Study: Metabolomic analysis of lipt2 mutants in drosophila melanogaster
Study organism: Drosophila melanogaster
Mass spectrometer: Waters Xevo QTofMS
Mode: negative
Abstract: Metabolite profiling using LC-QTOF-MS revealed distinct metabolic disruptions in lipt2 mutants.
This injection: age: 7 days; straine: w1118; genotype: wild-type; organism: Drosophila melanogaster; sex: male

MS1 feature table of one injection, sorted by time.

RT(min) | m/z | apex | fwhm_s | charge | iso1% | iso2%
12.17 | 217.049 | 3.0e1 | 3 | - | - | -
12.17 | 322.956 | 4.1e0 | 6 | - | - | -
12.17 | 401.117 | 2.0e0 | 6 | - | - | -
12.18 | 74.941 | 9.1e0 | 14 | - | - | -
12.18 | 195.816 | 7.1e0 | 6 | - | - | -
12.19 | 112.986 | 3.5e1 | 53 | - | - | -
12.19 | 92.929 | 1.6e1 | 8 | - | - | -
12.19 | 102.954 | 1.4e1 | 20 | - | - | -
12.19 | 197.813 | 7.1e0 | 8 | - | - | -
12.19 | 199.809 | 6.1e0 | 6 | - | - | -
12.19 | 209.003 | 5.1e0 | 8 | - | - | -
12.19 | 210.084 | 3.0e0 | 6 | - | - | -
12.20 | 117.021 | 6.1e0 | 5 | - | - | -
12.21 | 101.929 | 5.6e0 | 5 | - | - | -
12.21 | 278.117 | 4.1e0 | 4 | - | - | -
12.21 | 131.939 | 4.1e0 | 6 | - | - | -
12.21 | 61.989 | 2.0e0 | 6 | - | - | -
12.23 | 99.043 | 1.1e1 | 3 | - | - | -
12.23 | 87.010 | 1.0e1 | 25 | - | - | -
12.23 | 80.977 | 3.0e0 | 3 | - | - | -
12.24 | 118.931 | 1.8e1 | 16 | - | - | -
12.24 | 143.030 | 1.7e1 | 5 | - | - | -
12.25 | 144.972 | 1.3e1 | 5 | - | - | -
12.25 | 219.047 | 1.1e1 | 5 | - | - | -
12.25 | 254.973 | 9.1e0 | 6 | - | - | -
12.25 | 244.161 | 7.1e0 | 5 | - | - | -
12.26 | 209.003 | 5.1e0 | 8 | - | - | -
12.26 | 135.054 | 4.1e0 | 4 | - | - | -
12.27 | 104.955 | 1.0e1 | 7 | - | - | -
12.27 | 224.124 | 9.1e0 | 5 | - | - | -
12.27 | 114.054 | 5.1e0 | 8 | - | - | -
12.28 | 217.047 | 3.3e1 | 5 | - | - | -
12.28 | 352.940 | 5.1e0 | 10 | - | - | -
12.30 | 175.042 | 1.2e1 | 6 | - | - | -
12.30 | 92.930 | 8.1e0 | 7 | - | - | -
12.30 | 78.921 | 2.0e0 | 7 | - | - | -
12.31 | 144.977 | 1.5e1 | 8 | - | - | -
12.32 | 181.072 | 3.7e1 | 22 | - | - | -
12.32 | 182.988 | 6.1e0 | 7 | - | - | -
12.32 | 105.022 | 3.0e0 | 7 | - | - | -
12.33 | 142.017 | 2.1e1 | 6 | - | - | -
12.33 | 143.032 | 1.2e1 | 5 | - | - | -
12.35 | 134.943 | 1.5e1 | 22 | - | - | -
12.35 | 61.022 | 5.1e0 | 6 | - | - | -
12.35 | 214.110 | 3.0e0 | 6 | - | - | -
12.35 | 103.038 | 2.0e0 | 7 | - | - | -
12.37 | 134.901 | 6.1e0 | 6 | - | - | -
12.38 | 254.968 | 8.1e0 | 8 | - | - | -
12.38 | 158.701 | 3.0e0 | 6 | - | - | -
12.39 | 131.943 | 7.1e0 | 6 | - | - | -
12.39 | 167.034 | 7.1e0 | 6 | - | - | -
12.39 | 305.124 | 2.0e0 | 6 | - | - | -
12.41 | 157.991 | 2.8e1 | 11 | - | - | -
12.41 | 157.086 | 2.2e1 | 27 | - | - | -
12.41 | 172.094 | 2.2e1 | 6 | - | - | -
12.41 | 224.128 | 2.1e1 | 3 | - | - | -
12.41 | 144.972 | 1.2e1 | 10 | - | - | -
12.42 | 193.041 | 3.0e0 | 6 | - | - | -
12.42 | 146.970 | 2.0e0 | 5 | - | - | -
12.44 | 134.893 | 1.1e1 | 8 | - | - | -
12.44 | 768.093 | 8.1e0 | 4 | - | - | -
12.44 | 805.057 | 6.1e0 | 6 | - | - | -
12.45 | 132.946 | 3.2e1 | 3 | - | - | -
12.45 | 119.037 | 2.6e1 | 11 | - | - | -
12.45 | 197.810 | 1.4e1 | 7 | - | - | -
12.45 | 169.053 | 1.1e1 | 13 | - | - | -
12.45 | 114.019 | 5.1e0 | 4 | - | - | -
12.45 | 826.053 | 4.1e0 | 5 | - | - | -
12.45 | 240.953 | 3.0e0 | 5 | - | - | -
12.46 | 238.996 | 1.4e1 | 16 | - | - | -
12.47 | 111.081 | 1.0e1 | 17 | - | - | -
12.47 | 60.022 | 9.1e0 | 4 | - | - | -
12.47 | 182.991 | 8.1e0 | 14 | - | - | -
12.47 | 103.042 | 5.1e0 | 6 | - | - | -
12.47 | 274.155 | 4.1e0 | 7 | - | - | -
12.48 | 187.095 | 3.7e1 | 6 | - | - | -
12.48 | 102.962 | 1.1e1 | 6 | - | - | -
12.48 | 256.116 | 9.3e0 | 6 | - | - | -
12.48 | 99.047 | 8.0e0 | 7 | - | - | -
12.48 | 201.095 | 6.7e0 | 6 | - | - | -
12.49 | 170.079 | 1.7e1 | 6 | - | - | -
12.49 | 198.116 | 1.2e1 | 6 | - | - | -
12.49 | 296.128 | 1.1e1 | 5 | - | - | -
12.49 | 101.026 | 1.0e1 | 6 | - | - | -
12.49 | 94.928 | 8.1e0 | 4 | - | - | -
12.49 | 112.901 | 5.1e0 | 4 | - | - | -
12.49 | 71.017 | 2.0e0 | 7 | - | - | -
12.51 | 91.002 | 4.1e0 | 8 | - | - | -
12.54 | 143.982 | 9.1e0 | 6 | - | - | -
12.55 | 200.102 | 1.5e1 | 4 | - | - | -
12.55 | 191.090 | 7.1e0 | 4 | - | - | -
12.55 | 154.084 | 7.1e0 | 5 | - | - | -
12.56 | 203.035 | 1.0e1 | 4 | - | - | -
12.56 | 186.118 | 2.0e0 | 4 | - | - | -
12.58 | 91.056 | 1.8e1 | 5 | - | - | -
12.59 | 265.140 | 5.1e0 | 6 | - | - | -
12.60 | 189.018 | 7.1e0 | 4 | - | - | -
12.60 | 128.008 | 5.1e0 | 4 | - | - | -
12.61 | 217.048 | 2.7e1 | 14 | - | - | -
12.61 | 101.023 | 1.9e1 | 5 | - | - | -
12.61 | 297.138 | 1.3e1 | 5 | - | - | -
12.61 | 92.925 | 8.1e0 | 6 | - | - | -
12.62 | 100.937 | 2.5e1 | 4 | - | - | -
12.62 | 170.075 | 8.1e0 | 8 | - | - | -
12.62 | 194.107 | 3.0e0 | 4 | - | - | -
12.62 | 166.093 | 2.0e0 | 5 | - | - | -
12.65 | 202.097 | 1.7e1 | 4 | - | - | -
12.65 | 111.080 | 9.6e0 | 6 | - | - | -
12.65 | 94.930 | 8.1e0 | 8 | - | - | -
12.65 | 88.047 | 2.0e0 | 4 | - | - | -
12.66 | 131.947 | 6.1e0 | 6 | - | - | -
12.66 | 288.198 | 5.1e0 | 4 | - | - | -
12.67 | 219.044 | 1.0e1 | 7 | - | - | -
12.67 | 125.037 | 7.0e0 | 4 | - | - | -
12.67 | 426.027 | 3.0e0 | 4 | - | - | -
12.68 | 254.966 | 1.0e1 | 10 | - | - | -
12.69 | 887.906 | 3.7e1 | 4 | - | - | -
12.69 | 142.022 | 2.3e1 | 22 | - | - | -
12.69 | 200.104 | 1.4e1 | 5 | - | - | -
12.69 | 349.183 | 8.1e0 | 6 | - | - | -
12.69 | 154.087 | 5.1e0 | 5 | - | - | -
12.70 | 313.211 | 2.5e1 | 5 | - | - | -
12.70 | 906.386 | 8.1e0 | 4 | - | - | -
12.72 | 87.011 | 1.0e1 | 4 | - | - | -
12.73 | 132.947 | 3.7e1 | 31 | - | - | -
12.73 | 74.945 | 6.1e0 | 4 | - | - | -
12.73 | 85.027 | 3.0e0 | 4 | - | - | -
12.74 | 128.958 | 3.8e1 | 53 | - | - | -
12.74 | 96.963 | 6.1e0 | 13 | - | - | -
12.74 | 191.094 | 5.7e0 | 8 | - | - | -
12.74 | 144.072 | 4.1e0 | 4 | - | - | -
12.75 | 112.988 | 3.2e1 | 6 | - | - | -
12.75 | 125.050 | 9.1e0 | 6 | - | - | -
12.76 | 87.007 | 8.1e0 | 10 | - | - | -
12.76 | 101.937 | 6.1e0 | 9 | - | - | -
12.76 | 116.930 | 4.2e0 | 5 | - | - | -
12.77 | 111.078 | 6.1e0 | 4 | - | - | -
12.77 | 209.011 | 3.0e0 | 4 | - | - | -
12.77 | 141.232 | 3.0e0 | 5 | - | - | -
12.79 | 134.944 | 1.6e1 | 16 | - | - | -
12.79 | 135.044 | 1.2e1 | 3 | - | - | -
12.79 | 74.941 | 1.0e1 | 20 | - | - | -
12.79 | 114.059 | 9.5e0 | 4 | - | - | -
12.79 | 122.097 | 8.1e0 | 3 | - | - | -
12.79 | 172.099 | 7.1e0 | 10 | - | - | -
12.79 | 227.077 | 4.1e0 | 2 | - | - | -
12.80 | 131.943 | 7.1e0 | 8 | - | - | -
12.82 | 168.101 | 3.2e1 | 5 | - | - | -
12.82 | 102.958 | 2.0e1 | 36 | - | - | -
12.82 | 60.018 | 1.5e1 | 6 | - | - | -
12.82 | 202.101 | 1.3e1 | 4 | - | - | -
12.83 | 104.953 | 9.0e0 | 6 | - | - | -
12.87 | 100.935 | 3.3e1 | 29 | - | - | -
12.87 | 110.900 | 2.0e1 | 27 | - | - | -
12.87 | 135.047 | 1.7e1 | 17 | - | - | -
12.87 | 131.948 | 8.1e0 | 3 | - | - | -
12.87 | 94.926 | 6.2e0 | 9 | - | - | -
12.87 | 83.024 | 4.1e0 | 4 | - | - | -
12.88 | 157.085 | 1.3e1 | 11 | - | - | -
12.88 | 118.971 | 9.7e0 | 13 | - | - | -
12.88 | 143.980 | 8.1e0 | 10 | - | - | -
12.88 | 352.950 | 7.1e0 | 5 | - | - | -
12.88 | 322.959 | 5.1e0 | 5 | - | - | -
12.88 | 129.962 | 3.0e0 | 6 | - | - | -
12.89 | 286.160 | 5.1e0 | 7 | - | - | -
12.90 | 157.993 | 2.7e1 | 19 | - | - | -
12.90 | 151.046 | 4.9e0 | 6 | - | - | -
12.90 | 321.004 | 4.1e0 | 7 | - | - | -
12.90 | 226.149 | 4.1e0 | 10 | - | - | -
12.90 | 165.009 | 4.1e0 | 6 | - | - | -
12.91 | 219.046 | 9.1e0 | 10 | - | - | -
12.91 | 111.025 | 4.1e0 | 6 | - | - | -
12.91 | 99.004 | 3.0e0 | 8 | - | - | -
12.91 | 105.021 | 2.0e0 | 4 | - | - | -
12.91 | 96.928 | 2.0e0 | 6 | - | - | -
12.94 | 254.967 | 1.0e1 | 4 | - | - | -
12.94 | 87.013 | 1.0e1 | 8 | - | - | -
12.94 | 117.027 | 7.1e0 | 3 | - | - | -
12.94 | 222.087 | 2.0e0 | 6 | - | - | -
12.95 | 87.045 | 1.3e1 | 8 | - | - | -
12.95 | 111.083 | 6.6e0 | 9 | - | - | -
12.95 | 101.059 | 6.1e0 | 7 | - | - | -
12.95 | 114.059 | 4.1e0 | 6 | - | - | -
12.96 | 125.045 | 4.1e0 | 4 | - | - | -
12.96 | 96.928 | 2.0e0 | 6 | - | - | -
12.97 | 89.027 | 2.9e1 | 6 | - | - | -
12.97 | 92.932 | 1.3e1 | 11 | - | - | -
12.97 | 191.095 | 8.1e0 | 6 | - | - | -
12.98 | 135.042 | 1.5e1 | 8 | - | - | -
12.98 | 182.992 | 5.9e0 | 6 | - | - | -
13.00 | 134.944 | 1.2e1 | 6 | - | - | -
13.01 | 170.079 | 1.1e1 | 6 | - | - | -
13.01 | 218.048 | 4.1e0 | 7 | - | - | -
13.02 | 116.973 | 2.5e1 | 6 | - | - | -
13.02 | 114.051 | 5.3e0 | 4 | - | - | -
13.03 | 131.946 | 4.1e0 | 3 | - | - | -
13.03 | 210.094 | 3.0e0 | 6 | - | - | -
13.04 | 118.929 | 2.2e1 | 32 | - | - | -
13.04 | 134.897 | 7.0e0 | 6 | - | - | -
13.04 | 104.956 | 5.1e0 | 5 | - | - | -
13.04 | 173.119 | 5.1e0 | 4 | - | - | -
13.04 | 199.149 | 3.0e0 | 8 | - | - | -
13.05 | 209.082 | 2.1e1 | 7 | - | - | -
13.05 | 154.081 | 6.1e0 | 4 | - | - | -
13.05 | 182.119 | 3.0e0 | 6 | - | - | -
13.05 | 133.019 | 3.0e0 | 8 | - | - | -
13.07 | 157.996 | 3.6e1 | 23 | - | - | -
13.07 | 200.100 | 1.7e1 | 8 | - | - | -
13.07 | 128.003 | 1.3e1 | 5 | - | - | -
13.07 | 157.090 | 1.3e1 | 13 | - | - | -
13.07 | 134.939 | 8.8e0 | 4 | - | - | -
13.09 | 169.048 | 8.4e0 | 4 | - | - | -
13.10 | 116.975 | 2.8e1 | 8 | - | - | -
13.10 | 60.021 | 1.1e1 | 9 | - | - | -
13.11 | 103.037 | 6.0e0 | 4 | - | - | -
13.11 | 101.932 | 4.3e0 | 8 | - | - | -
13.12 | 87.045 | 1.4e1 | 9 | - | - | -
13.14 | 196.132 | 1.5e1 | 4 | - | - | -
13.14 | 191.095 | 5.1e0 | 5 | - | - | -
13.14 | 98.942 | 5.1e0 | 4 | - | - | -
13.14 | 105.015 | 3.0e0 | 8 | - | - | -
13.15 | 117.017 | 5.1e0 | 9 | - | - | -
13.15 | 151.049 | 3.0e0 | 4 | - | - | -
13.16 | 115.076 | 3.5e1 | 7 | - | - | -
13.16 | 144.975 | 1.6e1 | 20 | - | - | -
13.16 | 134.943 | 1.4e1 | 12 | - | - | -
13.16 | 172.102 | 9.1e0 | 6 | - | - | -
13.16 | 134.901 | 3.0e0 | 7 | - | - | -
13.17 | 228.122 | 2.1e1 | 5 | - | - | -
13.17 | 213.986 | 1.7e1 | 8 | - | - | -
13.17 | 338.926 | 6.9e0 | 3 | - | - | -
13.17 | 111.085 | 5.1e0 | 5 | - | - | -
13.18 | 242.135 | 8.1e0 | 5 | - | - | -
13.18 | 143.979 | 7.0e0 | 6 | - | - | -
13.18 | 170.086 | 6.3e0 | 6 | - | - | -
13.18 | 195.807 | 2.0e0 | 6 | - | - | -
13.19 | 88.047 | 2.0e0 | 4 | - | - | -
13.21 | 210.074 | 5.1e0 | 5 | - | - | -
13.21 | 233.155 | 3.0e0 | 3 | - | - | -
13.22 | 238.998 | 1.3e1 | 12 | - | - | -
13.22 | 60.017 | 1.0e1 | 8 | - | - | -
13.22 | 118.970 | 9.1e0 | 7 | - | - | -
13.22 | 99.005 | 3.0e0 | 6 | - | - | -
13.22 | 118.054 | 2.0e0 | 6 | - | - | -
13.23 | 102.959 | 1.7e1 | 14 | - | - | -
13.23 | 120.925 | 8.1e0 | 6 | - | - | -
13.23 | 104.038 | 2.0e0 | 6 | - | - | -
13.24 | 101.938 | 4.1e0 | 6 | - | - | -
13.24 | 116.927 | 3.5e0 | 6 | - | - | -
13.25 | 104.954 | 8.1e0 | 9 | - | - | -
13.25 | 112.896 | 3.0e0 | 6 | - | - | -
13.26 | 155.073 | 2.1e1 | 3 | - | - | -
13.28 | 142.019 | 2.5e1 | 34 | - | - | -
13.29 | 151.042 | 7.6e0 | 4 | - | - | -
13.29 | 101.022 | 5.1e0 | 8 | - | - | -
13.29 | 129.052 | 3.0e0 | 7 | - | - | -
13.30 | 132.947 | 3.0e1 | 18 | - | - | -
13.30 | 172.101 | 4.8e0 | 5 | - | - | -
13.31 | 224.986 | 8.1e0 | 10 | - | - | -
13.32 | 128.962 | 3.6e1 | 7 | - | - | -
13.32 | 217.045 | 2.8e1 | 5 | - | - | -
13.32 | 157.087 | 1.1e1 | 6 | - | - | -
13.32 | 143.985 | 9.1e0 | 8 | - | - | -
13.32 | 160.930 | 7.1e0 | 6 | - | - | -
13.33 | 87.046 | 9.1e0 | 10 | - | - | -
13.33 | 242.136 | 8.1e0 | 6 | - | - | -
13.33 | 103.044 | 6.1e0 | 6 | - | - | -
13.33 | 214.145 | 3.0e0 | 6 | - | - | -
13.33 | 194.107 | 3.0e0 | 5 | - | - | -
13.35 | 108.905 | 2.2e1 | 15 | - | - | -
13.35 | 193.056 | 4.7e0 | 4 | - | - | -
13.36 | 296.961 | 3.0e0 | 6 | - | - | -
13.36 | 129.780 | 2.0e0 | 6 | - | - | -
13.38 | 189.057 | 3.0e1 | 5 | - | - | -
13.38 | 110.901 | 1.9e1 | 8 | - | - | -
13.38 | 87.009 | 1.3e1 | 22 | - | - | -
13.38 | 404.950 | 2.0e0 | 5 | - | - | -
13.39 | 102.955 | 1.6e1 | 6 | - | - | -
13.39 | 171.097 | 1.0e1 | 8 | - | - | -
13.39 | 143.028 | 1.0e1 | 8 | - | - | -
13.39 | 142.560 | 3.0e0 | 4 | - | - | -
13.40 | 254.967 | 1.0e1 | 6 | - | - | -
13.40 | 96.045 | 4.3e0 | 4 | - | - | -
13.42 | 116.973 | 2.4e1 | 55 | - | - | -
13.42 | 74.939 | 5.6e0 | 6 | - | - | -
13.43 | 182.990 | 7.1e0 | 6 | - | - | -
13.43 | 328.893 | 2.0e0 | 10 | - | - | -
13.44 | 217.049 | 2.5e1 | 8 | - | - | -
13.44 | 92.931 | 1.2e1 | 8 | - | - | -
13.45 | 202.099 | 1.1e1 | 4 | - | - | -
13.45 | 120.929 | 1.1e1 | 11 | - | - | -
13.45 | 152.033 | 1.1e1 | 5 | - | - | -
13.45 | 322.958 | 9.1e0 | 8 | - | - | -
13.45 | 270.141 | 3.0e0 | 6 | - | - | -
13.46 | 94.926 | 8.1e0 | 6 | - | - | -
13.46 | 60.019 | 7.7e0 | 14 | - | - | -
13.46 | 174.113 | 3.0e0 | 3 | - | - | -
13.47 | 132.947 | 2.8e1 | 9 | - | - | -
13.47 | 114.011 | 3.1e0 | 6 | - | - | -
13.47 | 61.019 | 3.0e0 | 11 | - | - | -
13.49 | 227.084 | 1.2e1 | 7 | - | - | -
13.49 | 238.996 | 9.1e0 | 3 | - | - | -
13.49 | 182.085 | 6.1e0 | 6 | - | - | -
13.51 | 110.899 | 1.6e1 | 7 | - | - | -
13.51 | 154.088 | 7.1e0 | 7 | - | - | -
13.52 | 157.086 | 1.5e1 | 6 | - | - | -
13.52 | 171.102 | 1.2e1 | 5 | - | - | -
13.52 | 99.043 | 4.1e0 | 11 | - | - | -
13.53 | 130.948 | 3.7e1 | 6 | - | - | -
13.53 | 157.997 | 2.6e1 | 4 | - | - | -
13.54 | 201.114 | 1.6e1 | 5 | - | - | -
13.54 | 118.974 | 1.4e1 | 15 | - | - | -
13.54 | 230.942 | 4.1e0 | 8 | - | - | -
13.56 | 217.050 | 1.8e1 | 8 | - | - | -
13.56 | 264.139 | 4.1e0 | 7 | - | - | -
13.57 | 254.966 | 9.0e0 | 5 | - | - | -
13.57 | 116.927 | 5.2e0 | 4 | - | - | -
13.58 | 101.933 | 7.1e0 | 5 | - | - | -
13.59 | 142.021 | 2.2e1 | 24 | - | - | -
13.59 | 310.251 | 3.2e0 | 6 | - | - | -
13.60 | 157.994 | 2.9e1 | 11 | - | - | -
13.60 | 72.943 | 2.6e1 | 6 | - | - | -
13.60 | 134.948 | 1.0e1 | 6 | - | - | -
13.60 | 80.921 | 2.0e0 | 6 | - | - | -
13.61 | 119.035 | 3.0e1 | 71 | - | - | -
13.61 | 168.990 | 1.5e1 | 4 | - | - | -
13.61 | 117.024 | 3.0e0 | 5 | - | - | -
13.61 | 215.030 | 2.0e0 | 7 | - | - | -
13.63 | 115.041 | 8.1e0 | 7 | - | - | -
13.64 | 144.976 | 1.4e1 | 35 | - | - | -
13.64 | 200.103 | 1.2e1 | 6 | - | - | -
13.64 | 87.006 | 9.5e0 | 8 | - | - | -
13.64 | 94.928 | 8.1e0 | 8 | - | - | -
13.64 | 336.980 | 6.1e0 | 5 | - | - | -
13.64 | 80.978 | 3.0e0 | 5 | - | - | -
13.65 | 182.991 | 9.7e0 | 7 | - | - | -
13.65 | 298.910 | 3.0e0 | 5 | - | - | -
13.66 | 169.086 | 2.1e1 | 6 | - | - | -
13.66 | 118.932 | 2.0e1 | 14 | - | - | -
13.66 | 219.050 | 1.1e1 | 6 | - | - | -
13.66 | 74.944 | 1.0e1 | 6 | - | - | -
13.66 | 128.001 | 7.5e0 | 7 | - | - | -
13.66 | 227.081 | 7.0e0 | 6 | - | - | -
13.67 | 108.906 | 1.8e1 | 6 | - | - | -
13.67 | 111.080 | 6.2e0 | 16 | - | - | -
13.68 | 91.004 | 4.1e0 | 8 | - | - | -
13.70 | 144.971 | 1.4e1 | 6 | - | - | -
13.70 | 212.974 | 1.2e1 | 6 | - | - | -
13.70 | 202.099 | 1.1e1 | 6 | - | - | -
13.70 | 238.990 | 9.8e0 | 4 | - | - | -
13.70 | 112.898 | 6.1e0 | 11 | - | - | -
13.71 | 142.018 | 2.5e1 | 9 | - | - | -
13.71 | 134.942 | 1.4e1 | 11 | - | - | -
13.71 | 320.997 | 6.1e0 | 12 | - | - | -
13.72 | 116.971 | 2.7e1 | 9 | - | - | -
13.72 | 163.073 | 1.4e1 | 4 | - | - | -
13.72 | 101.024 | 8.1e0 | 7 | - | - | -
13.72 | 170.089 | 3.0e0 | 5 | - | - | -
13.72 | 294.138 | 3.0e0 | 4 | - | - | -
13.72 | 94.984 | 2.0e0 | 6 | - | - | -
13.73 | 132.948 | 2.9e1 | 8 | - | - | -
13.73 | 155.067 | 1.2e1 | 9 | - | - | -
13.73 | 143.031 | 1.2e1 | 16 | - | - | -
13.74 | 104.958 | 6.0e0 | 6 | - | - | -
13.74 | 134.898 | 5.3e0 | 6 | - | - | -
13.74 | 109.038 | 3.0e0 | 9 | - | - | -
13.75 | 70.946 | 2.7e1 | 5 | - | - | -
13.75 | 111.031 | 4.1e0 | 6 | - | - | -
13.78 | 110.900 | 1.7e1 | 21 | - | - | -
13.78 | 202.093 | 1.0e1 | 8 | - | - | -
13.78 | 191.037 | 8.3e0 | 10 | - | - | -
13.78 | 143.981 | 8.1e0 | 11 | - | - | -
13.78 | 143.836 | 3.0e0 | 6 | - | - | -
13.80 | 132.944 | 2.8e1 | 4 | - | - | -
13.80 | 134.945 | 1.1e1 | 6 | - | - | -
13.80 | 157.083 | 1.0e1 | 8 | - | - | -
13.81 | 135.048 | 7.7e0 | 4 | - | - | -
13.81 | 324.186 | 3.0e0 | 6 | - | - | -
13.81 | 109.038 | 3.0e0 | 9 | - | - | -
13.82 | 89.025 | 3.4e1 | 82 | - | - | -
13.82 | 118.971 | 1.3e1 | 11 | - | - | -
13.84 | 108.903 | 2.4e1 | 25 | - | - | -
13.84 | 120.927 | 1.3e1 | 4 | - | - | -
13.84 | 157.918 | 5.1e0 | 4 | - | - | -
13.85 | 155.069 | 1.2e1 | 7 | - | - | -
13.85 | 87.010 | 1.1e1 | 5 | - | - | -
13.85 | 212.983 | 1.1e1 | 7 | - | - | -
13.86 | 183.102 | 1.4e1 | 7 | - | - | -
13.86 | 115.075 | 4.1e0 | 6 | - | - | -
13.87 | 158.987 | 3.6e1 | 6 | - | - | -
13.87 | 119.035 | 3.6e1 | 31 | - | - | -
13.87 | 99.049 | 7.1e0 | 6 | - | - | -
13.89 | 94.928 | 7.2e0 | 13 | - | - | -
13.89 | 114.058 | 7.1e0 | 5 | - | - | -
13.91 | 212.976 | 7.2e0 | 7 | - | - | -
13.91 | 61.023 | 3.0e0 | 8 | - | - | -
13.92 | 92.928 | 9.1e0 | 10 | - | - | -
13.92 | 218.055 | 6.1e0 | 8 | - | - | -
13.93 | 120.930 | 1.0e1 | 12 | - | - | -
13.93 | 143.977 | 9.8e0 | 9 | - | - | -
